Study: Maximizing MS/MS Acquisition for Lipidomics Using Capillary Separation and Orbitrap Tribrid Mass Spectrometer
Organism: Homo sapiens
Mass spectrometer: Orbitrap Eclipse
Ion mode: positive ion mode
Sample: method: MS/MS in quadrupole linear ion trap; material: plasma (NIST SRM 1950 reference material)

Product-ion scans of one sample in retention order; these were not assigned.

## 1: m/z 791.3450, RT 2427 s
775.4350:13 733.5250:4 656.8240:4 651.6570:7 609.4960:4 575.5680:4 549.7640:3 522.1490:3 521.4510:7 519.2960:3 495.4871:2 315.3441:33 314.8760:4 314.3100:16 264.2931:4 184.0800:100 121.0131:2 95.0690:5

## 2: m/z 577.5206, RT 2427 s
266.3080:55 265.2510:45 247.2480:30 240.1550:34 239.2700:46 149.1010:35 135.1030:45 123.1500:43 121.0311:39 97.0320:60 96.0640:26 85.0200:61 84.0741:33 83.0181:100 81.0170:75 71.0270:45 69.0350:58 66.9191:38

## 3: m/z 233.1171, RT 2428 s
217.1490:31 215.2100:40 214.8320:36 191.1230:72 187.1580:27 178.1620:28 177.0040:100 159.0880:40 148.9690:38 135.0940:24 121.0401:47 109.0390:36 104.9290:24 95.0661:30 93.0550:26 81.0080:27 69.0361:36 58.9711:77

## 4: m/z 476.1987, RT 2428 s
461.1580:29 412.7831:23 372.1490:29 301.9861:40 301.0910:42 300.2440:35 298.1041:29 297.1570:33 241.0141:27 240.0781:23 227.0080:31 226.1480:21 224.0390:24 223.1720:28 202.0720:22 151.0190:21 142.0210:100 123.0110:24

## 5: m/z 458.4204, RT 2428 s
387.7531:8 315.0830:21 308.3280:85 291.1181:10 234.1300:8 217.0701:9 203.1220:74 198.9931:20 181.1330:31 153.0980:33 139.1431:11 127.1060:100 119.1340:10 109.1190:36 87.9961:26 84.9631:11 71.0521:17 56.9901:15

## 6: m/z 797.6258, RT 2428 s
797.6140:16 738.4760:3 580.6041:5 579.5590:4 553.4601:3 552.6180:5 551.5281:2 524.8090:3 524.3311:10 523.5441:13 522.5320:6 498.4451:5 497.4630:4 185.0520:14 184.1021:100 125.0430:3 95.0761:4 86.0850:4

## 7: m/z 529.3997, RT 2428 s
512.9930:7 512.4240:28 469.7120:3 445.2031:4 418.4401:5 383.1200:3 375.8130:4 369.2201:26 368.8820:3 202.1910:4 188.8770:3 185.0780:21 184.0710:100 123.0620:3 105.0550:21 104.1131:83 86.1040:5 73.9580:6

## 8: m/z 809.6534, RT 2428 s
750.5671:10 626.6300:17 604.5700:4 185.0811:13 184.0020:100 146.9780:5 86.0720:7

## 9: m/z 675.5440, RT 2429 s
552.0240:18 539.0780:4 538.1890:5 524.9370:7 509.9650:19 467.9431:16 440.7910:6 425.7520:9 399.0080:5 383.7921:19 369.3070:15 355.9900:6 355.6570:6 321.2610:7 303.3441:5 189.1740:7 184.9281:5 184.0451:100

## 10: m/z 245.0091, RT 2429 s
227.2600:21 217.0840:100 178.9991:21 162.9601:99 161.0110:64 149.0150:21 147.1101:29 144.9261:89 139.1420:21 119.0720:52 111.0490:26 95.0820:30 84.0961:43 83.0710:68 72.9830:21 69.0130:23 57.0031:28 54.9600:88

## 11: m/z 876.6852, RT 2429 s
864.4540:5 678.6230:4 604.6510:6 603.8030:5 603.5010:16 602.5591:7 579.2881:5 578.5010:7 577.5840:36 576.7180:5 575.4261:5 305.9880:8 184.0560:100 125.0211:4 94.9171:5 86.0430:3 80.9760:5 74.0510:63

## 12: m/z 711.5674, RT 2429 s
675.7290:5 610.2910:5 577.7051:8 570.6420:100 506.7280:5 503.2940:6 497.6010:6 480.0001:6 440.1691:6 437.3190:12 427.1780:6 422.8470:7 383.9280:5 345.1310:5 272.0180:7 267.1750:6 262.0620:5 95.0050:6

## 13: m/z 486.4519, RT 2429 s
469.5360:3 444.3940:3 416.7620:3 402.9010:10 374.9010:8 359.0020:8 357.1861:5 284.2000:3 270.7650:3 214.1031:4 203.0240:3 202.1340:3 163.0601:3 154.0081:3 102.1200:19 87.9491:15 83.0690:4 59.9741:100

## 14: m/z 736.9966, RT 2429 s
658.9710:100 658.5161:24 620.7900:17 619.9030:52 557.8590:21 552.8720:52 537.9110:33 525.8860:34 511.3640:24 510.8620:47 468.8240:33 427.9411:16 427.0680:20 426.7460:38 384.8190:49 356.8241:24 184.1881:15 123.0930:14

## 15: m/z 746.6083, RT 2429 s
624.0890:2 623.5790:14 606.5751:2 582.9960:3 287.1350:13 286.2621:4 255.1621:2 185.0300:10 184.0921:100 146.9851:5 124.9930:4 104.1230:2 86.0650:3

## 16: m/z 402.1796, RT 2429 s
313.9751:9 300.0240:24 296.0700:38 294.8630:12 240.1261:33 239.0251:25 226.9570:7 226.0090:42 224.9890:48 222.1391:18 221.1470:22 185.0990:9 171.1130:23 167.0350:13 149.9791:9 148.9570:12 99.9960:26 99.0301:100

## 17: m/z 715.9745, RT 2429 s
606.0060:54 591.9830:20 578.9470:76 564.8391:16 563.9120:15 542.9310:36 514.8880:46 510.9260:98 483.8871:36 468.9050:87 441.7850:33 426.7831:100 400.8520:15 399.8340:27 384.8380:90 370.3550:65 369.3741:53 356.7690:41

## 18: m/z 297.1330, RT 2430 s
283.1341:16 281.0490:19 229.0770:12 226.9971:100 226.0571:15 224.9700:23 199.1370:9 133.0721:10 109.0621:10 93.0590:13 90.9960:23 83.1060:13 81.0370:23 73.0180:28 71.0611:16 69.0151:26 56.9711:27 54.9570:34

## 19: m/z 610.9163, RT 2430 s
542.8260:11 514.9611:12 510.7910:15 483.9040:11 469.1161:12 426.7840:22 384.9341:8 356.0360:100 355.0290:65 300.0860:11 299.2411:9 298.7980:9 286.0721:21 284.9720:22 240.1140:10 239.1931:13 220.8680:8 73.0641:12

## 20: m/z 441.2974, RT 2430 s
385.0120:6 381.2241:11 352.1021:34 271.2570:3 203.0841:3 181.1450:8 159.0060:8 123.1521:3 121.0330:6 111.0771:3 102.0981:4 99.0181:100 97.0490:4 95.0861:4 83.1040:5 80.9460:3 70.9720:4 56.9480:3

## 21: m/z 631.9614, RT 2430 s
549.9661:100 523.0681:30 508.0230:30 480.7391:17 466.0030:34 441.6651:18 439.8021:19 438.7400:27 437.8260:14 424.6671:30 423.8160:52 398.9160:21 383.0320:24 382.4250:39 381.9610:35 357.8791:36 356.7490:15 270.7451:16

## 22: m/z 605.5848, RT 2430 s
588.5840:26 572.0420:16 571.5270:100 431.5181:9 347.3151:80 346.4191:42 300.2220:56 299.3750:33 299.0600:40 284.6841:10 272.3260:18 265.1000:9 111.1000:10 97.1280:18 95.0650:15 80.9540:13 70.9880:17 69.0900:9

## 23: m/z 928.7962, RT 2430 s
917.4770:27 910.8470:18 648.4880:96 647.5051:30 646.6191:76 627.3750:17 626.5930:22 626.2430:19 624.5150:100 623.6921:18 603.5820:25 602.5320:54 337.1470:18 184.1351:22 156.8941:17 144.9951:23 94.9650:25 80.9470:37

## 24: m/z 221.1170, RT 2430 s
208.0510:10 194.0520:8 180.0930:17 176.1600:6 165.9050:7 138.1490:8 137.0931:6 134.1041:5 95.9830:11 95.0270:7 92.0411:54 91.1130:98 88.0990:10 86.9560:13 74.9820:8 74.0011:53 73.0090:100 56.9330:8

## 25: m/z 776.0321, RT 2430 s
716.0110:60 606.0220:59 592.0710:17 579.3151:20 578.8730:27 543.1790:21 542.8140:37 526.8961:21 525.8611:16 514.8521:78 510.9580:100 483.8200:31 468.8980:70 442.9090:16 441.7800:21 426.7420:53 400.7340:22 384.7760:55

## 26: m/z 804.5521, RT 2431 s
745.5220:36 663.5310:6 622.0480:3 621.5031:100 607.4271:5 599.5591:11 551.2630:11 524.4261:2 522.4880:2 313.1901:3 285.2000:2 184.8040:2 184.0291:24 146.8540:20 119.1350:2 86.0340:14

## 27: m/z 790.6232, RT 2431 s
607.6860:3 186.0410:12 185.0740:16 184.0000:100 124.8841:3 86.0780:8

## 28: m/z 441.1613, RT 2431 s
385.4380:4 381.1750:12 370.9600:5 356.8710:16 356.3921:4 352.0670:40 265.2100:3 199.1700:4 181.1150:3 158.9550:5 153.1021:5 135.0600:4 102.0730:3 99.0741:100 95.0741:4 81.1120:3 71.0800:3 67.0320:3

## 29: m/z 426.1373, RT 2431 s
408.8920:5 384.0210:20 369.7140:9 355.7860:100 349.0900:20 325.6520:4 270.9420:56 230.9570:4 228.9440:62 211.1461:3 202.2250:4 184.0411:5 163.0101:4 111.0880:5 101.0350:12 84.9801:4 68.9880:4 58.9970:6

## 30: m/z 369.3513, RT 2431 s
357.7520:27 355.1050:16 301.0031:10 299.0210:5 285.0490:45 268.8661:8 167.0091:5 149.0800:9 147.0630:46 129.0211:100 110.9970:81 101.0981:49 91.0750:25 83.0990:6 72.9621:30 71.0841:21 57.0361:21 54.9341:6

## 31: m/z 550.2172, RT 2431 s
510.8961:16 497.2941:5 468.8571:36 426.8141:63 384.7680:100 383.7280:6 372.0370:4 356.9950:16 298.1851:3 240.9991:7 240.0300:12 239.0140:6 227.0150:5 224.9171:3 224.0571:4 222.9431:3 222.0780:6 221.1561:6

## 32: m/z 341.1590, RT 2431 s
341.1590:61 324.9980:36 323.1671:5 295.3090:3 173.0321:3 123.0600:4 121.0011:3 99.0161:100 97.0871:9 95.1010:6 91.0061:85 85.0690:5 81.0920:6 73.0650:85 71.0550:6 69.0590:4 57.0570:18 54.9720:11

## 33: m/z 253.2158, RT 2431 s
211.0410:17 197.0791:89 178.9131:24 177.1700:18 141.0790:76 123.0370:38 121.0930:25 109.1271:29 98.9950:100 97.0390:29 95.1290:27 85.0480:18 83.0700:17 81.0791:31 71.0360:17 68.9690:24 57.0461:74 55.0070:23

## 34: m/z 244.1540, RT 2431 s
233.9961:5 225.9880:4 216.0230:13 202.0900:6 198.0050:3 188.0761:11 159.9580:27 141.0070:5 132.0091:4 124.0520:3 111.9881:5 97.0710:4 94.9690:5 84.9840:4 83.0741:100 73.0010:27 67.0261:4 54.9450:76

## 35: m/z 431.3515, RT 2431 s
413.1071:19 361.0211:58 343.3680:17 342.0220:15 326.8490:12 202.0400:15 193.0081:14 190.2291:13 167.0270:100 165.0640:20 148.8671:13 137.0400:16 123.1560:24 111.1521:14 95.0600:16 91.0681:31 73.0140:24 56.9710:14

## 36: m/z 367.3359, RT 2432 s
349.2470:13 215.1720:13 203.1530:11 197.0681:100 175.1400:12 161.1021:31 159.0401:13 149.0751:14 147.1711:27 135.0771:21 123.1360:10 121.0841:13 95.0891:18 83.0171:11 81.0740:20 69.0571:17 59.0210:10 56.9660:14

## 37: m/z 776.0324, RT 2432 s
718.1170:65 717.7640:36 607.9650:51 593.8170:23 580.9561:89 544.9020:95 543.9180:26 516.7930:45 513.0960:89 512.7160:72 485.8680:63 470.7860:51 444.7671:23 443.7520:54 428.7910:100 427.7131:23 386.9060:48 358.8181:28

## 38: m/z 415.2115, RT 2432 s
346.2671:3 345.9460:7 345.0380:3 255.2890:3 201.9960:3 163.0370:2 128.9860:4 123.0970:3 120.0870:60 119.1021:100 111.0700:3 101.0040:2 91.0310:6 84.9820:4 74.1050:6 72.9751:2 71.0520:3 56.9740:4

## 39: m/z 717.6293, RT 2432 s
580.9821:18 523.8911:21 512.8760:22 484.9601:12 428.9650:12 428.6640:16 386.7630:26 372.1370:20 371.3370:100 370.3840:87 369.3730:25 244.2270:16 184.0120:71 162.2051:10 148.0810:19 147.0730:23 135.1470:11 122.9971:11

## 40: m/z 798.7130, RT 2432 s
780.8130:3 264.3010:4 186.1860:3 185.0960:14 184.1021:100 121.0661:2 86.0570:5 85.0841:6

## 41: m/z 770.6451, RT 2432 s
753.6251:4 735.5021:2 647.5140:4 630.7050:4 515.4821:3 496.1780:2 493.1400:3 451.7490:3 387.3900:2 370.4040:6 369.3581:3 353.3401:2 271.1571:3 185.0400:13 184.0130:100 125.0200:2 75.0460:6 74.0221:68

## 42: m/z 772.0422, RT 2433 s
539.9050:32 507.8930:35 481.0150:23 465.8450:23 381.9751:23 370.1931:40 369.0800:21 300.1071:25 299.1830:32 294.8880:24 240.1280:43 239.0390:69 226.1071:25 225.0941:60 221.1930:39 183.9840:100 148.9910:29 74.0780:29

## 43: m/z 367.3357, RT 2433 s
355.0851:11 227.9340:9 198.0361:25 197.0650:21 175.0900:8 162.0251:13 161.1140:20 148.0700:16 147.0740:15 136.1330:11 135.1640:10 123.0431:9 109.0681:13 102.0601:14 101.0831:100 81.0220:16 68.9610:9 59.0060:10

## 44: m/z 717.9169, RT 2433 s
607.9450:22 580.8290:38 565.9670:28 544.9390:25 538.8460:19 523.7661:24 516.7310:22 512.9200:52 470.8740:45 443.7620:21 428.8021:52 386.6551:37 372.3781:43 371.3410:100 370.4060:96 369.4020:20 358.8720:20 184.1530:33

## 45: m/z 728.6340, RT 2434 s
601.0450:38 579.4150:34 569.5021:35 565.7030:31 537.8590:41 444.0210:36 392.2190:62 369.3920:100 337.1050:69 285.0911:31 249.0050:35 233.2471:32 201.1280:41 183.9021:93 161.2110:49 109.0010:36 97.0440:50 95.1340:31

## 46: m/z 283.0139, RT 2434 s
142.0560:100 88.0950:37 54.9701:10

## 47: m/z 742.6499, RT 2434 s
620.1500:3 619.7760:8 601.8300:3 601.4561:6 577.7230:3 570.4301:7 538.3550:3 537.8961:12 524.8290:4 511.1300:3 510.8190:6 510.3420:3 495.8240:9 494.9150:3 453.8031:3 184.0701:100 124.9641:3 86.0760:3

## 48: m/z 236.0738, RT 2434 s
218.9950:100 218.0470:8 180.1301:44 178.9190:5 158.9061:5 148.0300:4 141.0220:65 133.1480:7 108.9320:5 105.0831:7 102.0040:14 95.0741:56 76.9400:9 74.0990:4 59.0180:8 58.0901:13 56.9631:52 55.9150:11

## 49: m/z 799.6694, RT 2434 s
184.8521:3 184.1351:100 102.1290:14 86.0640:5 85.0911:3

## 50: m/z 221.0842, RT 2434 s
208.9410:7 195.0091:3 177.0430:6 167.1780:3 163.1050:4 149.0401:100 139.0860:3 134.9730:3 107.1140:2 97.0551:2 95.0450:4 93.0790:8 91.0410:18 81.0340:3 75.0701:8 73.0110:14 57.0690:4 44.9211:4

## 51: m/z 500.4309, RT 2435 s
447.3711:3 444.2761:7 429.1980:2 387.2170:2 365.7530:3 203.0401:16 184.9380:3 102.0860:6 74.0470:100 58.9440:5

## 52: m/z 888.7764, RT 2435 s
888.7880:100 732.7400:24 727.3080:26 628.5990:43 589.5341:48 577.7350:44 577.4060:31 573.6480:38 545.2920:30 504.0850:22 315.2620:26 286.7440:28 286.0160:24 277.1910:24 265.3120:26 109.0800:29 95.0350:62 86.0191:39

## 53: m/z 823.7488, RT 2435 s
640.7090:12 578.5530:76 577.5770:58 576.6011:28 552.5350:10 551.5210:14 550.5380:68 549.5190:65 548.4611:46 547.5440:12 526.5170:73 525.5870:100 524.5610:56 523.4941:14 184.0900:40 109.0970:12 95.1271:26 81.0170:15

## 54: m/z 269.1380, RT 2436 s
228.0111:49 214.2260:17 196.8701:20 196.0231:16 191.0280:20 169.0330:17 158.2050:71 100.0610:37 98.9850:98 84.0490:18 83.0001:27 71.0041:54 70.0560:28 69.0271:19 58.9910:19 56.9870:100 55.9250:25 54.8951:53

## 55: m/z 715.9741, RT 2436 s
607.0310:21 579.9351:21 543.9920:11 512.0400:32 510.9210:13 469.7940:24 427.8490:28 385.6900:18 384.7790:12 371.4280:48 370.3460:100 369.3560:33 162.1500:11 161.0341:14 149.0710:10 147.0371:15 135.0800:12 95.0820:11

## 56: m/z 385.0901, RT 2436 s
357.0000:36 334.6780:3 313.0840:5 298.9950:26 295.1550:14 284.7451:3 281.0110:4 239.0630:49 227.0851:15 225.0090:100 221.0860:37 202.0000:3 166.9630:22 149.0440:17 102.0350:8 98.9740:14 91.0620:24 73.0430:7

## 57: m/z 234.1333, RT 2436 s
217.1280:95 206.1640:10 199.0321:11 187.9010:5 178.0081:9 173.0150:100 155.0120:75 146.9050:6 129.0121:5 116.9090:5 110.9991:49 101.0170:21 89.0671:12 85.0670:7 83.0591:12 70.9270:11 56.9610:13 54.9801:14

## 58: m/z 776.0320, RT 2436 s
719.0840:74 608.9011:35 586.0370:23 581.9460:42 545.8210:40 529.8730:26 524.9651:49 517.7950:51 513.9070:100 512.9271:28 501.8200:23 482.9631:29 471.1040:32 429.9400:33 428.6631:26 387.7061:37 386.7641:22 80.9840:22

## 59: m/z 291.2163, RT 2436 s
273.1350:37 231.0360:18 212.9671:12 197.1210:53 177.0210:12 149.1711:15 137.0750:12 133.1351:13 123.0730:35 121.1070:100 109.1251:24 105.1350:13 94.9640:28 88.9800:13 81.0721:17 71.0200:13 58.9591:20 56.9801:41

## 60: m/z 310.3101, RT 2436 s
293.1100:11 275.1810:23 265.1730:15 173.0030:8 148.9560:11 135.1051:13 122.9911:18 113.9140:9 111.0200:10 109.1081:13 101.0350:100 97.0410:32 82.9460:19 70.9370:9 69.0880:17 59.8970:13 58.9281:60 56.9300:39

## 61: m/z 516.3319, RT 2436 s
499.3051:4 460.4800:2 444.1890:2 355.2141:14 350.1730:2 330.1490:4 327.6660:3 327.3330:11 311.9840:3 295.2250:2 155.0590:2 127.0210:2 121.0261:4 119.0120:20 102.1151:100 89.0741:3 85.1030:7 56.9800:3

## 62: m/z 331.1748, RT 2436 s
313.2570:10 271.2420:11 270.8081:5 257.0750:5 229.0620:13 176.9000:6 160.8181:5 149.0451:7 121.0041:5 108.0401:6 99.0240:100 91.0710:9 85.0321:5 80.9400:6 73.0551:6 71.0170:5 56.9760:11 54.9440:6

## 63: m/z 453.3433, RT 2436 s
444.2940:6 435.3850:100 417.1940:6 411.2510:8 343.2331:8 253.1541:6 229.1500:4 228.0240:5 227.1590:8 210.1660:27 209.1640:15 184.8471:6 120.8401:5 100.0210:19 95.0620:6 85.0710:5 70.9311:11 69.0091:5

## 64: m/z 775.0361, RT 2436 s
714.9590:45 605.0651:28 590.9930:11 577.8911:51 552.1110:17 541.8961:39 525.9440:15 513.9630:22 513.5700:20 509.9850:72 482.8430:27 467.8700:41 425.8320:43 383.8690:17 355.7460:19 315.3660:100 314.3650:58 184.1391:16

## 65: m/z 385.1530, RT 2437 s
358.7541:30 358.3690:20 331.0500:13 301.2161:19 300.8580:14 298.0180:24 241.1720:36 238.9751:20 228.9980:20 226.9241:100 225.8960:19 225.0560:70 223.1950:50 221.0140:21 167.0730:26 148.9491:28 91.1220:21 73.0250:16

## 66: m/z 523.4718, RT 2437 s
506.4420:21 240.1190:20 239.1250:21 212.1040:19 211.2460:14 184.0930:100 123.0810:20 111.1151:14 109.0780:32 96.1040:11 95.1220:53 86.1230:16 85.0350:28 81.0630:23 71.0380:57 69.0600:21 67.0360:13 56.9110:31

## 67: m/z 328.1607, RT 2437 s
250.9601:5 240.0800:5 239.0401:100 238.1620:6 234.0300:6 233.2150:4 230.0820:5 227.0361:5 224.9990:36 221.1020:90 149.0741:5 123.1220:5 98.9860:22 90.9640:9 81.0621:4 73.0400:9 69.0351:4 56.9901:11

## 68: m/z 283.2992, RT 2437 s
141.9790:100 88.0380:35 54.9361:10

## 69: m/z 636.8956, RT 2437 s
621.7960:44 555.8820:100 539.7760:35 514.0320:90 499.7740:45 497.9800:38 486.2550:37 485.9280:75 485.5340:38 472.1340:44 471.7920:78 470.9000:36 429.9231:63 429.2870:58 428.4701:52 413.6971:45 400.6771:79 357.9410:49

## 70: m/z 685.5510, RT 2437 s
621.8951:4 570.6380:100 476.2400:4 430.2371:5 429.9241:9 429.1700:11 360.1551:12 359.6731:9 358.9160:23 356.0140:10 355.3790:4 285.1021:4 282.8680:4 272.2171:5 238.9250:11 225.2860:10 221.0981:5 166.9530:4

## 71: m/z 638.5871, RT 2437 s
621.6440:51 604.6050:70 603.5380:18 583.3220:18 581.0000:15 519.5930:14 498.1670:15 430.9250:16 375.6851:19 370.4441:100 369.2170:22 340.3310:38 339.2681:49 201.2441:14 200.9160:18 149.1780:20 109.0600:23 81.0220:47

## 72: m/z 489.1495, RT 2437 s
433.0320:12 429.1810:24 418.8321:41 411.0570:100 401.0210:23 393.1651:17 377.2140:28 374.9041:12 328.0600:13 223.1441:13 137.0730:14 127.0990:17 123.0630:76 119.0010:45 105.0850:66 94.9621:20 90.9880:19 73.0930:18

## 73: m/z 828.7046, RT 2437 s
793.7920:4 792.7380:5 769.6281:22 769.2000:5 648.6060:6 646.2030:4 645.5610:56 637.5051:4 623.5440:11 599.6690:5 550.6511:5 524.4330:4 315.2060:6 303.0691:4 184.0320:100 147.0370:16 86.0900:10 71.0050:5

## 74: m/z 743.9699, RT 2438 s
620.9160:100 578.7941:15 538.9880:98 525.7971:13 511.8361:72 497.3091:10 496.8210:49 483.9401:10 469.9250:18 469.5240:12 468.9070:8 454.8620:42 441.7380:11 428.9831:9 427.7120:27 413.2450:10 412.7770:28 384.8160:16
